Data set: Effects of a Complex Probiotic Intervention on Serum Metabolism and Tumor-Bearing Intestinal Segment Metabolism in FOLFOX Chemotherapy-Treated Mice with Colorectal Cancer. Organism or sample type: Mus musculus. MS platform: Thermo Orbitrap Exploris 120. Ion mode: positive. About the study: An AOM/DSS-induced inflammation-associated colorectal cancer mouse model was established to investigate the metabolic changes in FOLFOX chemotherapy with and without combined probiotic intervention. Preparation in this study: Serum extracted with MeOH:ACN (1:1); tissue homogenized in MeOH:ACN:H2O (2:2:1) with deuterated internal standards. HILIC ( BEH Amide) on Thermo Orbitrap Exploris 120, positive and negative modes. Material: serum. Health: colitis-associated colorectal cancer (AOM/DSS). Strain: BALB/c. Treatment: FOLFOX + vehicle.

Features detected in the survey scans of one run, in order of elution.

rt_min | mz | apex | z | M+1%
3.33 | 1183.014 | 3.2e6 | 2 | 80
3.33 | 87.220 | 3.2e6 | - | -
3.33 | 1113.491 | 2.8e6 | 2 | 77
3.33 | 96.332 | 2.3e6 | - | -
3.33 | 1195.494 | 1.9e6 | - | -
3.33 | 1166.474 | 1.4e6 | - | -
3.33 | 584.983 | 1.4e6 | - | -
3.33 | 597.512 | 1.2e6 | - | -
3.33 | 486.488 | 1.0e6 | - | -
3.33 | 555.000 | 1.0e6 | - | -
3.33 | 625.984 | 8.5e5 | - | -
3.33 | 747.001 | 8.0e5 | - | -
3.33 | 146.019 | 6.5e5 | - | -
3.33 | 78.220 | 6.2e5 | - | -
3.33 | 789.992 | 6.1e5 | - | -
3.33 | 301.141 | 6.0e5 | - | -
3.33 | 100.887 | 5.5e5 | - | -
3.33 | 91.776 | 5.4e5 | - | -
3.34 | 920.465 | 3.3e6 | 1 | 21
3.34 | 1124.970 | 3.1e6 | 1 | 41
3.34 | 961.466 | 2.6e6 | 1 | 36
3.34 | 1002.467 | 2.6e6 | 2 | 66
3.34 | 1043.469 | 2.4e6 | - | -
3.34 | 1165.973 | 2.3e6 | 1 | 27
3.34 | 104.988 | 2.0e6 | - | -
3.34 | 82.664 | 8.1e5 | - | -
3.34 | 73.553 | 7.5e5 | - | -
3.34 | 1167.654 | 6.4e5 | - | -
3.35 | 1136.951 | 3.5e6 | - | -
3.35 | 1013.947 | 3.4e6 | 1 | 32
3.35 | 879.463 | 3.2e6 | - | -
3.35 | 516.987 | 3.0e6 | - | -
3.35 | 498.469 | 2.9e6 | 2 | 42
3.35 | 1095.949 | 2.7e6 | - | -
3.35 | 104.989 | 2.5e6 | - | -
3.35 | 932.445 | 2.4e6 | - | -
3.35 | 1084.472 | 2.0e6 | - | -
3.35 | 824.970 | 1.8e6 | - | -
3.35 | 1055.450 | 1.8e6 | 2 | 71
3.35 | 1014.449 | 1.7e6 | 2 | 63
3.35 | 1096.452 | 1.2e6 | - | -
3.35 | 1178.455 | 7.9e5 | - | -
3.35 | 271.973 | 6.8e5 | - | -
3.36 | 984.926 | 3.5e6 | - | -
3.36 | 468.946 | 3.4e6 | - | -
3.36 | 996.907 | 3.3e6 | - | -
3.36 | 742.968 | 3.2e6 | - | -
3.36 | 633.454 | 3.0e6 | 2 | 39
3.36 | 592.453 | 2.9e6 | - | -
3.36 | 144.985 | 2.9e6 | - | -
3.36 | 768.440 | 2.9e6 | - | -
3.36 | 955.905 | 2.8e6 | - | -
3.36 | 1078.910 | 2.8e6 | - | -
3.36 | 1066.929 | 2.7e6 | - | -
3.36 | 727.438 | 2.7e6 | - | -
3.36 | 1025.926 | 2.6e6 | - | -
3.36 | 809.441 | 2.6e6 | 2 | 151
3.36 | 510.450 | 2.5e6 | - | -
3.36 | 850.443 | 2.4e6 | - | -
3.36 | 551.451 | 2.3e6 | - | -
3.36 | 686.437 | 2.2e6 | 2 | 43
3.36 | 1160.913 | 2.0e6 | - | -
3.36 | 974.924 | 2.0e6 | - | -
3.36 | 821.422 | 2.0e6 | - | -
3.36 | 1148.933 | 1.9e6 | - | -
3.36 | 645.435 | 1.8e6 | - | -
3.36 | 739.418 | 1.7e6 | - | -
3.36 | 780.420 | 1.6e6 | - | -
3.36 | 604.433 | 1.5e6 | - | -
3.36 | 944.426 | 1.5e6 | - | -
3.36 | 926.884 | 1.4e6 | - | -
3.36 | 563.431 | 1.4e6 | - | -
3.36 | 985.427 | 1.3e6 | - | -
3.36 | 862.423 | 1.3e6 | - | -
3.36 | 766.929 | 1.3e6 | - | -
3.36 | 706.932 | 1.2e6 | - | -
3.36 | 1026.430 | 1.1e6 | - | -
3.36 | 71.660 | 1.1e6 | - | -
3.36 | 906.974 | 1.0e6 | - | -
3.36 | 80.771 | 9.2e5 | - | -
3.36 | 469.448 | 7.8e5 | - | -
3.36 | 104.986 | 7.8e5 | - | -
3.36 | 518.966 | 7.7e5 | - | -
3.36 | 89.883 | 7.4e5 | - | -
3.38 | 728.913 | 3.4e6 | - | -
3.38 | 574.911 | 3.3e6 | - | -
3.38 | 810.916 | 3.2e6 | - | -
3.38 | 709.895 | 3.1e6 | - | -
3.38 | 533.909 | 3.0e6 | - | -
3.38 | 627.892 | 2.9e6 | - | -
3.38 | 791.899 | 2.9e6 | 1 | 38
3.38 | 544.034 | 2.8e6 | - | -
3.38 | 646.911 | 2.7e6 | - | -
3.38 | 540.948 | 2.6e6 | 1 | 21
3.38 | 684.926 | 2.4e6 | - | -
3.38 | 873.902 | 2.3e6 | 1 | 36
3.38 | 626.038 | 2.2e6 | - | -
3.38 | 885.883 | 2.0e6 | - | -
3.38 | 967.885 | 1.9e6 | - | -
3.38 | 721.877 | 1.8e6 | - | -
3.38 | 803.880 | 1.6e6 | - | -
3.38 | 458.945 | 1.6e6 | - | -
3.38 | 856.861 | 1.5e6 | - | -
3.38 | 210.956 | 1.4e6 | - | -
3.38 | 657.416 | 1.4e6 | - | -
3.38 | 698.417 | 1.3e6 | - | -
3.38 | 376.942 | 1.3e6 | - | -
3.38 | 624.929 | 1.1e6 | - | -
3.38 | 892.922 | 1.1e6 | - | -
3.38 | 812.896 | 1.1e6 | - | -
3.38 | 834.878 | 1.0e6 | - | -
3.38 | 788.935 | 1.0e6 | - | -
3.38 | 894.900 | 9.7e5 | - | -
3.38 | 522.430 | 9.6e5 | - | -
3.38 | 751.399 | 8.2e5 | 2 | 123
3.38 | 534.411 | 7.4e5 | - | -
3.38 | 575.413 | 7.2e5 | - | -
3.38 | 542.927 | 7.1e5 | - | -
3.38 | 481.429 | 6.9e5 | - | -
3.39 | 321.986 | 3.4e6 | - | -
3.39 | 492.908 | 3.1e6 | - | -
3.39 | 462.031 | 3.0e6 | - | -
3.39 | 403.988 | 2.0e6 | - | -
3.39 | 216.022 | 1.9e6 | - | -
3.39 | 545.889 | 1.9e6 | - | -
3.39 | 639.874 | 1.8e6 | - | -
3.39 | 680.875 | 1.8e6 | - | -
3.39 | 774.858 | 1.6e6 | - | -
3.39 | 692.856 | 1.6e6 | - | -
3.39 | 598.872 | 1.5e6 | - | -
3.39 | 451.906 | 1.4e6 | - | -
3.39 | 730.894 | 1.3e6 | - | -
3.39 | 104.998 | 1.3e6 | - | -
3.39 | 463.887 | 1.2e6 | - | -
3.39 | 564.909 | 1.2e6 | - | -
3.39 | 557.871 | 1.2e6 | - | -
3.39 | 361.979 | 1.1e6 | - | -
3.39 | 651.854 | 1.0e6 | - | -
3.39 | 733.857 | 1.0e6 | - | -
3.39 | 443.982 | 9.6e5 | - | -
3.39 | 652.847 | 8.8e5 | - | -
3.39 | 752.875 | 8.5e5 | - | -
3.39 | 279.975 | 6.9e5 | - | -
3.39 | 525.985 | 6.8e5 | - | -
3.39 | 459.921 | 6.3e5 | - | -
3.39 | 482.906 | 5.4e5 | - | -
3.39 | 344.985 | 5.0e5 | - | -
3.39 | 628.887 | 4.5e5 | - | -
3.40 | 422.050 | 3.5e6 | - | -
3.40 | 446.011 | 2.7e6 | - | -
3.40 | 504.053 | 2.4e6 | - | -
3.40 | 528.014 | 2.1e6 | - | -
3.40 | 610.852 | 1.7e6 | - | -
3.40 | 551.976 | 1.6e6 | - | -
3.40 | 586.056 | 1.4e6 | - | -
3.40 | 633.980 | 1.2e6 | - | -
3.40 | 626.883 | 1.2e6 | - | -
3.40 | 648.891 | 9.9e5 | - | -
3.40 | 663.835 | 9.6e5 | - | -
3.40 | 516.869 | 8.9e5 | - | -
3.40 | 475.868 | 6.8e5 | - | -
3.40 | 670.872 | 6.7e5 | - | -
3.40 | 708.884 | 6.5e5 | - | -
3.40 | 732.878 | 4.6e5 | - | -
3.41 | 216.033 | 2.9e6 | - | -
3.41 | 321.997 | 2.7e6 | - | -
3.41 | 387.969 | 2.3e6 | - | -
3.41 | 282.005 | 2.1e6 | - | -
3.41 | 298.036 | 1.8e6 | - | -
3.41 | 469.972 | 1.5e6 | - | -
3.41 | 544.881 | 1.3e6 | - | -
3.41 | 493.933 | 8.3e5 | - | -
3.41 | 487.848 | 7.0e5 | - | -
3.41 | 427.964 | 6.9e5 | - | -
3.41 | 130.958 | 5.4e5 | - | -
3.41 | 650.873 | 4.0e5 | - | -
3.41 | 466.841 | 3.4e5 | - | -
3.41 | 665.818 | 2.7e5 | - | -
3.42 | 116.082 | 3.2e6 | - | -
3.42 | 90.055 | 2.8e6 | - | -
3.42 | 170.032 | 2.5e6 | - | -
3.42 | 133.074 | 1.5e6 | - | -
3.42 | 528.850 | 1.5e6 | - | -
3.42 | 400.903 | 1.1e6 | - | -
3.42 | 265.112 | 1.0e6 | - | -
3.42 | 541.819 | 8.0e5 | - | -
3.42 | 954.686 | 7.4e5 | - | -
3.42 | 588.871 | 6.6e5 | - | -
3.42 | 932.703 | 5.5e5 | - | -
3.42 | 484.886 | 3.8e5 | - | -
3.42 | 667.793 | 3.6e5 | - | -
3.42 | 908.742 | 3.5e5 | - | -
3.42 | 462.903 | 2.8e5 | - | -
3.42 | 910.722 | 2.5e5 | - | -
3.42 | 813.774 | 2.0e5 | - | -
3.42 | 758.816 | 2.0e5 | - | -
3.42 | 335.927 | 1.8e5 | - | -
3.42 | 870.703 | 1.7e5 | - | -
3.43 | 462.878 | 2.0e6 | - | -
3.43 | 318.900 | 9.0e5 | - | -
3.43 | 634.815 | 6.1e5 | - | -
3.43 | 126.103 | 5.8e5 | - | -
3.43 | 104.107 | 5.8e5 | - | -
3.43 | 804.759 | 5.2e5 | - | -
3.43 | 506.868 | 5.1e5 | - | -
3.43 | 590.850 | 5.0e5 | - | -
3.43 | 163.109 | 4.4e5 | - | -
3.43 | 718.799 | 4.1e5 | - | -
3.43 | 144.927 | 3.9e5 | - | -
3.43 | 740.780 | 3.8e5 | - | -
3.43 | 802.781 | 3.6e5 | - | -
3.43 | 674.835 | 3.2e5 | - | -
3.43 | 650.842 | 3.1e5 | - | -
3.43 | 824.761 | 3.0e5 | - | -
3.43 | 568.868 | 2.7e5 | - | -
3.43 | 707.811 | 2.5e5 | - | -
3.43 | 208.938 | 2.4e5 | - | -
3.43 | 791.794 | 2.4e5 | - | -
3.43 | 764.739 | 2.3e5 | - | -
3.43 | 749.802 | 2.1e5 | - | -
3.43 | 296.918 | 2.1e5 | - | -
3.43 | 771.783 | 1.9e5 | - | -
3.43 | 742.757 | 1.8e5 | - | -
3.43 | 1056.706 | 1.6e5 | - | -
3.43 | 897.759 | 1.5e5 | - | -
3.43 | 966.797 | 1.5e5 | - | -
3.44 | 424.865 | 1.6e6 | - | -
3.44 | 486.839 | 1.3e6 | - | -
3.44 | 552.811 | 1.3e6 | - | -
3.44 | 570.847 | 1.1e6 | 1 | 11
3.44 | 176.128 | 1.1e6 | - | -
3.44 | 676.811 | 1.0e6 | 1 | 11
3.44 | 592.830 | 9.8e5 | 1 | 12
3.44 | 530.829 | 9.8e5 | - | -
3.44 | 508.847 | 9.4e5 | - | -
3.44 | 614.811 | 8.9e5 | 1 | 15
3.44 | 698.795 | 8.8e5 | - | -
3.44 | 402.883 | 8.5e5 | - | -
3.44 | 128.958 | 8.3e5 | - | -
3.44 | 568.842 | 8.0e5 | - | -
3.44 | 486.865 | 7.6e5 | - | -
3.44 | 636.793 | 7.1e5 | - | -
3.44 | 782.776 | 6.9e5 | 1 | 13
3.44 | 658.775 | 5.8e5 | - | -
3.44 | 822.792 | 5.7e5 | 1 | 27
3.44 | 102.091 | 5.7e5 | - | -
3.44 | 738.812 | 5.6e5 | - | -
3.44 | 262.982 | 5.6e5 | - | -
3.44 | 720.775 | 5.5e5 | - | -
3.44 | 884.789 | 4.6e5 | 1 | 28
3.44 | 266.097 | 4.5e5 | - | -
3.44 | 760.794 | 4.5e5 | 1 | 21
3.44 | 319.895 | 4.5e5 | - | -
3.44 | 696.817 | 4.0e5 | - | -
3.44 | 125.021 | 3.7e5 | - | -
3.44 | 780.802 | 3.6e5 | - | -
3.44 | 592.803 | 3.6e5 | - | -
3.44 | 548.865 | 3.4e5 | - | -
3.44 | 844.775 | 3.2e5 | - | -
3.44 | 950.739 | 3.2e5 | - | -
3.44 | 864.786 | 3.1e5 | - | -
3.44 | 425.859 | 2.8e5 | - | -
3.44 | 464.883 | 2.8e5 | - | -
3.44 | 1012.741 | 2.7e5 | - | -
3.44 | 1096.723 | 2.6e5 | - | -
3.44 | 886.766 | 2.6e5 | - | -
3.44 | 833.784 | 2.5e5 | - | -
3.44 | 1034.722 | 2.5e5 | - | -
3.44 | 1001.751 | 2.0e5 | - | -
3.44 | 959.759 | 2.0e5 | - | -
3.44 | 180.978 | 2.0e5 | - | -
3.44 | 875.776 | 1.9e5 | - | -
3.44 | 866.756 | 1.9e5 | - | -
3.44 | 736.831 | 1.7e5 | - | -
3.44 | 302.974 | 1.6e5 | - | -
3.44 | 1032.749 | 1.6e5 | - | -
3.44 | 1043.741 | 1.6e5 | - | -
3.44 | 253.924 | 1.6e5 | - | -
3.44 | 1085.729 | 1.5e5 | - | -
3.44 | 329.007 | 1.5e5 | - | -
3.44 | 820.815 | 1.3e5 | - | -
3.44 | 979.768 | 1.1e5 | - | -
3.44 | 398.886 | 1.1e5 | - | -
3.44 | 1054.734 | 1.0e5 | - | -
3.44 | 305.157 | 8.8e4 | - | -
3.45 | 654.830 | 1.0e6 | 1 | 14
3.45 | 103.039 | 8.5e5 | - | -
3.45 | 323.218 | 8.3e5 | - | -
3.45 | 906.774 | 5.9e5 | 1 | 25
3.45 | 990.759 | 5.5e5 | 1 | 20
3.45 | 632.848 | 5.3e5 | - | -
3.45 | 1074.742 | 4.1e5 | 1 | 25
3.45 | 800.811 | 4.0e5 | - | -
3.45 | 358.893 | 3.7e5 | - | -
3.45 | 928.755 | 3.7e5 | - | -
3.45 | 968.778 | 3.4e5 | - | -
3.45 | 359.888 | 3.3e5 | - | -
3.45 | 1052.760 | 3.3e5 | 1 | 27
3.45 | 1136.744 | 2.9e5 | - | -
3.45 | 948.767 | 2.4e5 | - | -
3.45 | 1158.723 | 2.3e5 | - | -
3.45 | 917.767 | 2.2e5 | - | -
3.45 | 630.869 | 1.9e5 | - | -
3.45 | 853.794 | 1.8e5 | - | -
3.45 | 526.884 | 1.8e5 | - | -
3.45 | 769.812 | 1.8e5 | - | -
3.45 | 497.134 | 1.6e5 | - | -
3.45 | 85.028 | 1.6e5 | - | -
3.45 | 531.824 | 1.5e5 | - | -
3.45 | 685.830 | 1.3e5 | - | -
3.45 | 970.751 | 1.3e5 | - | -
3.45 | 855.766 | 1.3e5 | - | -
3.45 | 441.891 | 1.3e5 | - | -
3.45 | 247.004 | 1.2e5 | - | -
3.45 | 261.131 | 1.2e5 | - | -
3.45 | 1021.760 | 1.1e5 | - | -
3.45 | 1050.781 | 1.1e5 | - | -
3.45 | 1030.778 | 1.0e5 | - | -
3.46 | 356.856 | 1.5e5 | - | -
3.46 | 1134.763 | 1.5e5 | - | -
3.46 | 465.852 | 1.5e5 | - | -
3.46 | 250.892 | 1.4e5 | - | -
3.46 | 396.849 | 1.2e5 | - | -
3.46 | 217.105 | 1.1e5 | - | -
3.46 | 1116.729 | 9.8e4 | - | -
3.48 | 203.139 | 3.5e5 | - | -
3.48 | 290.884 | 1.9e5 | - | -
3.48 | 509.843 | 9.5e4 | - | -
3.48 | 462.821 | 8.3e4 | - | -
3.48 | 368.946 | 7.6e4 | - | -
3.48 | 174.128 | 7.3e4 | - | -
3.49 | 118.061 | 6.0e5 | - | -
3.49 | 233.113 | 2.4e5 | - | -
3.49 | 164.029 | 1.1e5 | - | -
3.49 | 184.920 | 8.4e4 | - | -
3.49 | 540.447 | 7.3e4 | - | -
3.49 | 169.170 | 7.0e4 | - | -
3.50 | 125.082 | 2.2e5 | - | -
3.50 | 388.233 | 2.1e5 | - | -
3.50 | 198.124 | 1.3e5 | - | -
3.51 | 116.082 | 3.4e6 | 1 | 5
3.51 | 330.191 | 3.4e6 | 1 | 17
3.51 | 288.075 | 2.9e6 | - | -
3.51 | 310.057 | 1.9e6 | - | -
3.51 | 99.055 | 1.3e6 | 1 | 4
3.51 | 332.039 | 1.2e6 | - | -
3.51 | 344.207 | 8.6e5 | 1 | 18
3.51 | 76.076 | 7.5e5 | - | -
3.51 | 270.064 | 7.4e5 | - | -
3.51 | 255.098 | 4.4e5 | 1 | 10
3.51 | 120.102 | 3.7e5 | - | -
3.51 | 414.042 | 3.0e5 | - | -
3.51 | 204.123 | 2.6e5 | - | -
3.51 | 126.022 | 2.0e5 | - | -
3.51 | 160.097 | 1.4e5 | - | -
3.51 | 170.033 | 1.1e5 | - | -
3.51 | 132.083 | 1.0e5 | - | -
3.51 | 188.128 | 9.9e4 | - | -
3.51 | 173.128 | 9.6e4 | - | -
3.51 | 328.175 | 9.3e4 | - | -
3.52 | 130.097 | 8.8e5 | 1 | 6
3.52 | 104.107 | 7.2e5 | - | -
3.52 | 123.055 | 2.5e5 | - | -
3.52 | 197.090 | 2.1e5 | - | -
3.52 | 75.055 | 1.5e5 | - | -
3.52 | 127.098 | 1.3e5 | - | -
3.52 | 132.070 | 7.4e4 | - | -
3.52 | 231.134 | 7.2e4 | - | -
3.52 | 186.149 | 7.0e4 | - | -
3.54 | 129.066 | 3.6e6 | 1 | 5
3.54 | 365.106 | 9.2e5 | - | -
3.54 | 175.108 | 4.8e5 | - | -
3.54 | 342.191 | 2.6e5 | 1 | 18
3.54 | 259.092 | 2.4e5 | - | -
3.54 | 261.144 | 2.1e5 | - | -
3.54 | 71.060 | 1.9e5 | - | -
3.54 | 199.119 | 1.7e5 | - | -
3.54 | 340.176 | 1.5e5 | - | -
3.54 | 85.076 | 1.4e5 | - | -
3.54 | 380.155 | 1.3e5 | - | -
3.54 | 134.081 | 8.8e4 | - | -
3.55 | 332.207 | 1.3e6 | - | -
3.55 | 83.060 | 1.1e6 | - | -
3.55 | 335.999 | 9.0e5 | - | -
3.55 | 111.055 | 3.8e5 | - | -
3.55 | 70.065 | 3.8e5 | - | -
3.55 | 156.102 | 3.4e5 | - | -
3.55 | 386.217 | 2.3e5 | - | -
3.55 | 143.093 | 1.9e5 | - | -
3.55 | 143.082 | 1.8e5 | - | -
3.55 | 128.082 | 1.5e5 | - | -
3.55 | 143.118 | 1.3e5 | - | -
3.55 | 197.140 | 1.2e5 | - | -
3.55 | 188.082 | 1.2e5 | - | -
3.55 | 124.087 | 9.8e4 | - | -
3.55 | 168.077 | 8.6e4 | - | -
3.55 | 253.082 | 7.3e4 | - | -
3.56 | 90.055 | 1.7e6 | 1 | 3
3.56 | 190.144 | 1.2e6 | 1 | 9
3.56 | 367.144 | 8.4e5 | 1 | 16
